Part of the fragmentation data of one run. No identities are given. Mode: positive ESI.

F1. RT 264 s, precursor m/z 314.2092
314.2126 100
298.2089 34
296.1971 11
200.0820 10
198.0857 13
186.0869 22
184.0750 33
176.0698 11
174.0531 16
173.0851 13
172.0762 41
160.0733 17
159.0690 38
158.0528 11

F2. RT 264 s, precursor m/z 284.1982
284.1964 37
212.1053 24
199.0970 18
198.0904 100
186.0572 37
184.0741 92
175.0639 24
172.0750 47
162.0520 19
160.0746 20
159.0686 59
158.0611 23
156.0783 22
146.0604 22

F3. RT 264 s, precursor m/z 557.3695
444.9837 5
337.1891 4
288.1945 33
286.1800 55
285.2005 7
284.2066 5
272.2007 44
271.1842 11
270.1829 100
227.1779 6
185.0812 8
184.0689 6
173.0740 5
159.0721 5

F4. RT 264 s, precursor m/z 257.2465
202.0926 5
201.0744 6
189.0763 6
188.0697 16
187.0616 5
186.0547 100
184.0822 3
175.0609 48
174.0547 3
147.0661 10
146.0574 12
129.0567 3

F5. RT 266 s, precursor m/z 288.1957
288.1963 100
286.1807 25
198.0904 12
188.0710 4
186.0856 12
184.0750 14
183.0680 6
176.0686 4
175.0618 11
172.0757 10
162.0557 10
160.0716 6
159.0675 35
158.0595 9

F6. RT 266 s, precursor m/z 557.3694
289.1989 11
288.1931 38
287.1859 23
286.1818 89
284.1962 8
273.2042 10
272.2022 89
271.1864 29
270.1847 100
231.0955 3
198.0840 9
186.0809 3
185.0823 5
159.0676 4

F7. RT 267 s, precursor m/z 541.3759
538.2845 10
481.1754 8
442.4948 6
437.1900 7
395.4835 6
312.3704 5
286.1762 19
273.2036 23
272.1996 88
271.1896 20
270.1847 100
256.1178 7
185.0823 5
144.0807 5

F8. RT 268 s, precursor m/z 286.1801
286.1814 100
240.1374 8
212.1056 10
199.0953 9
198.0911 58
185.0807 15
184.0753 46
183.0678 17
175.0619 15
172.0745 19
162.0550 19
160.0730 9
159.0676 48
158.0603 17

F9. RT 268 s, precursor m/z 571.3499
289.2004 4
288.1951 21
287.1801 18
286.1791 100
284.2001 3
272.1997 5
199.0974 3

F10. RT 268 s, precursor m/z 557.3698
372.2453 4
289.1998 5
288.1960 25
287.1819 31
286.1786 100
273.2052 15
272.1994 65
271.1897 24
270.1860 81
189.0840 4
185.0846 7
174.0568 4
172.0695 5
158.0611 3

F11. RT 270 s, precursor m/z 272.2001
272.2015 100
270.1850 40
198.0916 2
186.0860 7
185.0826 16
184.0748 24
175.0611 5
173.0809 4
172.0751 18
168.0814 4
160.0715 4
159.0671 28

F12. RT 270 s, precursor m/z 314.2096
314.2117 100
216.1048 20
210.0900 10
200.1065 20
198.0918 31
184.0741 35
176.0723 11
175.0641 11
173.0826 10
172.0750 23
160.0677 23
159.0654 64
158.0579 12
146.0593 16

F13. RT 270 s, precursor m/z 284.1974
284.2013 39
199.0924 17
198.0909 50
189.0722 17
188.0681 44
186.0576 100
185.0809 40
184.0754 84
183.0671 31
175.0627 65
172.0745 31
162.0531 48
159.0694 54
146.0595 35

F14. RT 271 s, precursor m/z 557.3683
517.2867 6
495.5567 7
290.2021 8
289.2033 22
288.1914 81
287.1798 9
286.1796 32
284.2050 15
272.2009 82
271.1872 32
270.1838 100
266.1393 6
262.8842 6
209.0975 6

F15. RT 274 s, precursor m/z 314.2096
314.2124 100
216.1009 12
198.0898 21
188.0727 12
184.0717 32
176.0659 23
175.0620 45
174.0565 13
173.0742 14
172.0788 50
162.0607 14
160.0778 12
159.0672 68
158.0596 35

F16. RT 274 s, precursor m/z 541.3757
273.2028 15
272.2002 100
271.1858 12
270.1860 55

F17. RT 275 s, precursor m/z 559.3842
289.1976 12
288.1946 77
273.2023 22
272.2012 100
271.1916 8
270.1850 28
162.0526 4
159.0673 5

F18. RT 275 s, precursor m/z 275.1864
275.1872 3
273.2049 100
272.2010 38
175.0621 5
173.0793 9
172.0747 11
160.0706 17
159.0675 26

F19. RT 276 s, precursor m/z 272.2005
272.2010 100
270.1857 28
200.1005 1
198.0885 2
188.0673 1
186.0881 5
185.0823 12
184.0750 20
175.0644 2
173.0796 3
172.0746 16
168.0799 2
160.0740 5
159.0679 25

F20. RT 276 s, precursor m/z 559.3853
557.3042 6
490.8566 5
396.1678 6
289.1971 17
288.1947 100
286.1833 4
273.2054 28
272.2020 85
271.1911 15
270.1832 89
233.1832 5
186.0807 5
185.0647 4
181.0547 6

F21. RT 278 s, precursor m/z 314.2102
314.2115 100
296.2000 11
226.1246 8
224.1067 7
216.1009 10
184.0758 23
183.0690 11
176.0685 7
175.0608 10
172.0757 25
162.0536 9
160.0743 9
159.0670 42
158.0593 11

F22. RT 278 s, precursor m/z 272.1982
272.1995 100
270.1841 34
188.0746 4
186.0708 6
185.0811 24
184.0756 24
175.0633 9
173.0779 3
172.0747 15
168.0876 4
160.0705 6
159.0677 43
158.0628 5
146.0598 2

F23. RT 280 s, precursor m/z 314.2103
314.2106 100
216.1042 8
198.0906 7
188.0719 8
186.0877 7
185.0818 7
184.0759 15
175.0620 16
172.0759 30
162.0528 10
160.0714 11
159.0679 43
158.0613 14
146.0603 7

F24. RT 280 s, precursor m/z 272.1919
272.1950 100
270.1857 52
202.0841 7
188.0707 12
186.0587 31
185.0808 18
184.0735 19
175.0640 26
174.0836 7
173.0782 9
172.0752 20
160.0694 8
159.0688 39
146.0569 9

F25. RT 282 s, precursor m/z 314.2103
314.2116 100
296.2020 13
198.0897 8
188.0704 11
186.0882 11
185.0823 8
184.0729 17
175.0641 14
174.0570 8
172.0752 25
162.0536 13
160.0739 9
159.0681 36
158.0617 11

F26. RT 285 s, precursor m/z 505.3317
503.3261 7
459.1597 7
383.1709 6
362.1931 6
311.2785 8
240.9460 7
218.9910 8
171.1377 36
154.1304 13
153.1254 100
144.0807 8
135.1173 31
111.0845 11
83.0851 8

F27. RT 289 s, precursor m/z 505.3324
351.0711 7
333.7693 6
324.2083 7
288.1999 10
270.1267 6
225.1559 5
174.9579 6
171.1400 31
156.1439 6
154.1295 16
153.1286 100
135.1147 34
111.0799 5
83.0830 8

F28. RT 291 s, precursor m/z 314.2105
314.2103 100
312.2269 9
216.0977 8
198.0898 8
188.0720 15
186.0870 6
184.0761 15
175.0625 18
174.0565 6
173.0817 8
172.0738 21
162.0547 8
159.0669 37
158.0611 11

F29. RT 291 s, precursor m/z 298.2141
298.2167 100
296.2012 34
212.1072 6
210.0897 8
199.0923 6
198.0900 7
196.0755 8
185.0845 13
184.0745 23
183.0692 11
175.0605 11
174.0558 7
172.0749 23
159.0691 38

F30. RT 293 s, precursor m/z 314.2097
314.2120 100
312.2273 11
198.0905 9
188.0668 18
186.0813 5
185.0801 6
184.0733 8
176.0686 8
175.0627 16
172.0753 7
162.0527 5
159.0657 25
158.0623 6
146.0579 7

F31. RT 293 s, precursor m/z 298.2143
298.2161 100
296.2047 7
210.0869 6
199.1010 5
188.0703 5
186.0877 10
185.0798 14
184.0750 19
174.0612 4
173.0806 8
172.0753 27
168.0806 7
160.0707 8
159.0672 39

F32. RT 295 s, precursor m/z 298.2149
298.2145 100
296.1980 6
210.0877 3
186.0889 15
185.0836 24
184.0746 29
183.0645 2
175.0588 3
173.0784 3
172.0759 18
168.0802 3
160.0719 7
159.0674 24
158.0610 2

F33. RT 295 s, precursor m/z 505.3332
391.1529 5
367.0979 6
308.2943 6
189.1578 6
172.1412 6
171.1381 31
153.1269 100
149.1122 8
135.1166 19
109.1053 6
107.0876 8
97.0629 5
83.0909 8
69.0744 6

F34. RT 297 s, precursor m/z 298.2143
298.2159 100
296.2022 6
210.0916 7
202.0882 2
198.0919 2
186.0865 4
185.0843 19
184.0760 25
183.0763 4
173.0805 3
172.0742 19
168.0848 2
159.0685 29
130.0637 3

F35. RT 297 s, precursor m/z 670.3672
537.2225 19
527.3223 34
503.2425 38
409.1670 20
391.1603 19
381.2596 100
357.1884 17
315.1049 81
211.1277 24
203.0192 15
185.0094 14
171.1385 15
153.1241 34
111.0433 17

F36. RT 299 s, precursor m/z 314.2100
314.2118 100
312.2218 5
212.1031 5
198.0916 14
188.0704 8
186.0845 6
185.0817 4
184.0752 9
175.0604 20
174.0545 5
172.0741 7
162.0540 5
159.0689 15
146.0608 5

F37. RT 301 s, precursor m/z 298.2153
298.2166 100
199.0951 1
198.0947 2
186.0891 8
185.0811 19
184.0746 20
183.0673 1
173.0801 2
172.0752 18
169.0891 1
168.0768 4
160.0732 3
159.0674 17
130.0634 1

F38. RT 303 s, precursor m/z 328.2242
328.2279 100
326.2513 84
310.2176 19
228.1374 17
198.0896 19
188.0721 17
186.0894 16
176.0662 20
175.0616 15
173.0802 34
172.0751 37
159.0645 47
147.0597 17
146.0589 15

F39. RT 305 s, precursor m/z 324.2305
324.2295 100
212.1076 6
201.1105 7
199.0956 15
198.0856 32
185.0828 22
184.0742 36
173.0882 9
172.0727 45
171.0676 6
160.0693 8
159.0639 18
144.0694 6
85.0310 7

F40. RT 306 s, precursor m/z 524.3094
381.2609 85
358.1700 14
357.1861 100
317.1349 13
305.1280 18
290.1587 17
245.1172 21
228.2554 15
211.1284 42
171.1365 17
169.0477 27
153.1253 59
135.1127 26
107.0894 13

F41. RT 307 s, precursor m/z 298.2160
298.2179 100
198.0901 3
186.0889 7
185.0816 20
184.0754 37
173.0805 5
172.0751 18
168.0809 4
160.0748 2
159.0673 23

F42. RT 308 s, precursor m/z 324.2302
324.2328 100
256.1688 8
210.0942 6
199.0950 6
198.0894 33
190.0317 11
184.0752 30
183.0728 9
182.0941 7
173.0810 14
172.0752 45
168.0795 6
160.0737 7
159.0692 21

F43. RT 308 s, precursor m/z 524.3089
451.2316 12
413.1568 12
391.1728 14
381.2580 100
357.1848 97
313.0919 13
305.1304 13
281.1100 12
263.1147 21
245.1135 14
211.1281 89
153.1262 31
135.1127 19
85.0310 14

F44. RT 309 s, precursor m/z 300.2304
300.2339 100
298.2176 31
198.0879 2
187.0950 1
186.0912 6
185.0824 11
184.0744 10
174.0885 2
173.0819 6
172.0757 13
168.0759 1
160.0742 3
159.0677 20
145.0541 1

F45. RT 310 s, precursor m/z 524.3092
433.2585 12
381.2593 100
357.1936 82
305.1244 15
287.1160 20
263.1222 17
245.0344 22
221.0265 16
211.1298 69
195.0199 11
171.1367 35
168.0136 12
153.1263 54
85.0337 16

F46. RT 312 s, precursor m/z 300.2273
300.2287 100
298.2166 39
216.1053 6
201.0795 10
199.0641 7
189.0755 6
188.0689 6
187.1086 7
185.0853 10
184.0717 20
178.0148 6
172.0734 13
159.0636 13
85.0370 7

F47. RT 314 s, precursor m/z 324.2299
324.2313 100
211.0952 12
203.0770 8
199.0918 19
198.0916 53
196.0717 11
190.0320 9
186.0898 10
185.0810 14
184.0753 38
183.0650 8
173.0841 13
172.0747 55
159.0731 29

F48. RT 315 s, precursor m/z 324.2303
324.2312 100
200.1021 5
199.0930 5
198.0894 37
186.0894 8
185.0817 21
184.0757 20
183.0710 10
173.0828 7
172.0751 51
168.0798 7
160.0747 10
159.0675 21
146.0308 5

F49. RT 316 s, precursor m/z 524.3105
381.2606 100
357.1892 83
349.1512 14
343.8357 14
306.1387 13
263.1070 19
263.0384 20
246.1089 15
245.1024 17
211.1259 88
187.0476 11
171.1346 18
158.9923 12
153.1272 29

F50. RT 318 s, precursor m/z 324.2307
324.2324 100
245.1001 4
225.1148 4
210.0862 5
199.0946 8
198.0907 25
186.0862 5
185.0844 12
184.0742 26
173.0798 12
172.0758 75
168.0772 4
160.0722 6
159.0671 31

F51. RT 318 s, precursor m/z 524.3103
415.2335 23
409.1667 14
381.2605 100
357.1893 87
331.1418 15
305.1210 12
263.1242 14
227.0989 12
211.1326 64
187.0590 15
171.1376 34
169.0495 19
153.1266 42
112.9880 11

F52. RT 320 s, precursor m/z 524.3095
415.2313 16
409.1649 9
381.2617 100
357.1898 43
317.1287 7
305.1295 12
287.1226 7
263.1162 9
227.1016 9
211.1307 50
187.0584 8
171.1370 14
159.0002 9
153.1266 19

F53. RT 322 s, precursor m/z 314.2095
312.1979 39
264.1266 11
227.0962 14
212.0708 16
207.0112 12
200.0639 14
188.0722 46
186.0475 20
177.0045 12
176.0618 17
175.0616 100
174.0531 29
146.0657 28
120.0431 11

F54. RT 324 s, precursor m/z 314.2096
312.2123 65
213.1178 20
212.1698 23
202.0889 20
199.0648 21
188.0700 63
186.0606 49
176.0710 68
175.0627 100
174.0609 53
172.0828 37
163.1180 18
146.0620 50
130.0641 20

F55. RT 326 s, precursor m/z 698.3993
555.3537 50
503.2442 38
409.2885 100
357.1646 23
315.1053 82
240.1161 20
229.0655 20
218.1057 18
181.1514 27
171.1422 17
171.0679 18
169.0442 17
153.1235 18
129.0564 49

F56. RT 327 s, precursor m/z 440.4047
440.4065 15
391.3373 8
351.2147 6
341.3253 21
340.3210 100
294.1468 9
293.0110 9
283.2636 57
233.1157 6
211.1398 7
189.7861 9
102.0927 8
89.0626 8
71.0483 10

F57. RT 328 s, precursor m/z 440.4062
437.2462 11
341.3260 23
340.3201 100
309.0332 9
301.2836 8
284.2613 18
283.2644 49
268.2228 8
234.1186 8
185.1689 8
135.1125 8
119.0821 8
102.0938 9
84.0815 8

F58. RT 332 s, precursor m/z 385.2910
385.2942 100
324.3277 23
297.1382 7
291.1476 8
231.1245 7
171.1342 8
163.1579 6
155.1417 9
153.1396 11
137.0980 6
105.0675 10
97.0786 10
96.0889 13

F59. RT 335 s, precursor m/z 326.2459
324.2282 63
297.1499 36
273.1420 56
271.1267 51
253.1125 37
221.1039 51
213.1201 36
198.0942 36
185.0800 100
184.0744 95
173.0830 40
159.0658 83
158.9923 40
97.1040 37

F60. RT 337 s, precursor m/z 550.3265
548.3482 17
423.2303 16
409.1823 14
407.2762 100
357.1895 82
283.2611 17
263.0429 28
211.1287 94
195.0201 14
179.1477 16
171.1429 19
169.0481 24
153.1286 19
85.0312 18

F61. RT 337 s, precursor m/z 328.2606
328.2620 100
326.2491 71
291.1429 10
271.1135 10
253.1077 16
218.0681 10
186.0837 19
185.0785 38
184.0796 23
172.0801 18
159.0693 11
153.0137 12
140.9839 9
110.9695 11

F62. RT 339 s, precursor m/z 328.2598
326.2450 100
291.1476 17
289.1390 16
237.1126 17
233.0763 16
217.0710 24
190.0251 14
185.0823 18
184.0741 40
172.0730 15
171.0419 18
159.0676 22
149.0032 16
70.9783 15

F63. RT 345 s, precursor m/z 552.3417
411.2063 21
409.2906 89
385.2069 15
357.1869 78
263.0433 13
239.1586 25
211.1287 100
187.0513 13
171.1398 20
163.1460 16
153.1313 16
135.1161 19
124.9892 14
85.0315 23

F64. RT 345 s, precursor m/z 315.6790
313.3623 44
313.2030 14
296.3255 20
256.1176 17
245.1069 26
233.1151 15
188.0656 18
186.0568 46
176.0593 14
175.0602 100
167.0151 16
147.0630 32
113.9567 19
67.0553 14

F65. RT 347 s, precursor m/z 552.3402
516.2139 22
423.2188 26
409.2892 100
385.2177 26
357.1927 66
340.3175 78
283.2653 27
273.1410 22
260.1603 29
211.1309 78
181.1576 32
153.1292 37
148.0631 22
71.0534 22

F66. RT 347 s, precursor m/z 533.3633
353.9904 8
283.2618 10
199.1678 30
181.1562 100
171.1395 33
163.1493 65
154.1270 13
153.1266 73
135.1161 12
125.1013 9
111.1191 11
107.0893 11
97.0646 13
83.0851 8

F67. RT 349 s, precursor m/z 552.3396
409.2907 100
409.1732 9
385.2263 21
357.1889 38
340.3234 12
304.6671 10
239.1590 20
211.1286 52
187.0569 27
181.1542 8
171.1383 16
163.1497 9
135.1158 11
84.0814 10

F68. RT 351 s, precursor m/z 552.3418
443.2641 11
410.2961 7
409.2920 100
385.2151 22
357.1854 61
340.3183 14
239.1660 13
211.1281 26
199.1553 7
187.0518 18
181.1587 11
171.1423 11
169.0426 10
85.0330 8

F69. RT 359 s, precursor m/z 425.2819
425.2866 100
422.3943 5
333.9906 5
331.2123 6
325.3456 7
324.3346 6
307.0211 6
289.0097 17
267.9730 5
245.9688 7
238.9224 7
216.9493 5
205.1990 9
194.9488 4

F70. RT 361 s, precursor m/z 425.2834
425.2857 100
408.3641 4
376.9826 4
370.7832 4
316.1898 5
314.2094 4
289.0090 7
276.9258 5
268.9753 3
263.1841 3
248.0221 4
228.0052 3
215.1128 6
145.0617 3

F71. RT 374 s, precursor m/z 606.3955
606.3973 100
604.8414 11
602.6871 14
529.3152 9
471.3125 9
311.3029 26
286.1754 9
243.1770 11
177.1161 13
166.0854 12
144.0728 15
122.0986 11
107.9683 12
89.0623 10

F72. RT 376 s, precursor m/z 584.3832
584.3874 100
582.7014 12
582.3315 12
439.2171 8
437.3203 20
369.3471 22
368.3538 35
334.1879 9
333.1852 10
311.2991 15
239.1584 10
177.1055 19
169.0476 10
124.1142 8

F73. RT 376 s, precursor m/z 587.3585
587.3647 28
585.3819 40
584.8893 56
584.3855 100
428.2430 9
312.2913 21
311.2971 19
302.1805 10
286.1614 10
284.2498 9
272.1939 8
163.1578 12
137.1353 9
133.0828 8

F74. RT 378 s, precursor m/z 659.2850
659.2842 100
657.3542 6
637.3095 5
538.2984 5
525.1732 5
457.1944 5
340.2038 8
311.2781 7
309.1338 5
307.1981 7
227.2162 5
173.0236 7
133.0900 6
85.1014 7

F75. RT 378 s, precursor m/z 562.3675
562.3657 100
559.3824 6
437.2325 5
289.1711 6
227.2015 7
199.1651 10
188.1120 10
181.1649 10
177.1054 5
171.1423 9
163.1471 26
154.1348 6
133.0764 7
69.0690 6

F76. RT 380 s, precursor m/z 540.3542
540.3521 100
538.8011 10
538.3030 11
537.5923 9
522.4595 10
497.2643 13
460.4163 9
441.2155 8
311.2928 36
260.1624 8
257.1281 9
177.1138 9
133.0826 8
127.9349 8

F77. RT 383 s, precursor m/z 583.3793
583.3842 100
549.3578 10
438.3289 14
437.3294 56
385.2183 33
369.3533 11
368.3465 52
312.2918 29
311.2908 44
270.1874 14
239.1620 15
187.0474 13
102.0903 18
84.0816 12

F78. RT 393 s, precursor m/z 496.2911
496.2951 100
494.5514 7
494.2744 16
493.2618 7
396.3908 6
372.2091 8
312.2922 7
283.1770 6
265.2567 7
186.0900 8
166.0861 11
79.0514 7
73.0336 10

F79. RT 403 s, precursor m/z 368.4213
368.4243 100
234.9876 3
168.1787 3
109.1039 15
96.0889 5

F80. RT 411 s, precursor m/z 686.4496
686.4539 100
661.4031 8
655.3354 8
589.3529 6
545.3474 12
539.2024 6
455.3304 6
375.1906 9
322.2029 7
312.2693 10
311.2944 20
299.1637 7
199.0910 8
89.0565 6

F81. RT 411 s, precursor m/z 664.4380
664.4456 100
437.2337 10
340.1812 11
312.3032 10
311.2890 21
305.1801 10
288.2025 10
286.1803 19
283.2560 12
261.1820 10
221.1377 9
188.1037 12
177.1110 17
89.0625 16

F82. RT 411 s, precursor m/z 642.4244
642.4269 100
640.3613 7
481.3437 7
471.1000 8
469.3508 9
315.7256 9
311.2967 10
288.1853 7
286.1798 14
283.2632 12
272.2049 7
260.1561 8
117.0945 6
71.0912 7

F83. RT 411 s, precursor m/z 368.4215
340.3694 47
325.3225 53
324.3162 58
318.3131 67
281.1210 79
278.2003 56
269.3102 100
269.2160 70
268.2547 86
259.1464 44
211.1582 81
191.1847 77
175.1434 79

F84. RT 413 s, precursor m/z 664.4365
657.3937 74
642.3958 72
620.4219 91
611.8151 71
569.3329 71
544.3660 59
379.2820 57
311.2911 69
189.1106 64
166.0860 74
144.0733 81
133.0832 100
118.0830 71
83.0853 81

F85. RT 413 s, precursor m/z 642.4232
642.4327 100
612.8561 9
376.2041 8
309.2022 8
288.1974 17
283.2668 14
272.1947 8
261.1617 12
260.1737 9
221.1380 9
177.1145 10
171.0096 15
102.0711 11
73.0717 9

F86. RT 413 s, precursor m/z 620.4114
620.4158 100
618.3280 19
617.3922 11
542.5828 11
508.2668 8
419.3086 14
384.3705 9
312.2922 12
286.1775 8
274.1753 8
219.1142 10
166.0860 13
148.0403 15
144.0733 13

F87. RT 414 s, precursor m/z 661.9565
507.2758 46
386.2473 54
377.2234 51
327.1995 100
316.1678 56
311.2975 100
284.2828 46
259.0748 46
189.1106 61
188.1039 85
155.1023 69
144.0764 68
97.0976 49
89.0602 56

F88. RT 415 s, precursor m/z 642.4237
642.4265 100
640.5248 7
542.3753 6
528.4087 6
421.2465 6
377.2264 7
311.2941 12
300.2014 7
283.2582 17
177.1146 15
166.0977 11
155.1818 6
110.0650 6
89.0566 7

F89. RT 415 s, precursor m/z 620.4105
620.4161 100
618.2650 4
525.2999 4
499.3540 4
436.2220 6
377.2064 4
308.2057 4
269.2165 5
260.1550 7
189.1107 4
188.0953 4
175.0930 4
169.0814 4
144.0734 4

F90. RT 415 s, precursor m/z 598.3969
598.4020 100
546.6143 7
361.0786 7
333.1878 9
305.1584 8
272.1843 7
269.0805 7
221.1286 9
190.0498 8
177.1081 16
175.0593 16
144.0775 8
139.0457 8
89.0566 7

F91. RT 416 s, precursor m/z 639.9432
638.3960 47
585.0754 37
507.3622 33
427.3085 35
377.2195 46
311.2907 100
286.1772 97
283.2700 65
271.1548 35
210.1225 32
177.1146 82
144.0776 40
98.0358 33
80.0520 31

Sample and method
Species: Pseudomonas aeruginosa
Mass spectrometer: microTOF LC
Sample: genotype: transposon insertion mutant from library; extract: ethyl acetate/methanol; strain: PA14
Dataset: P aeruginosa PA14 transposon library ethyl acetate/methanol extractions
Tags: proteomics
Repository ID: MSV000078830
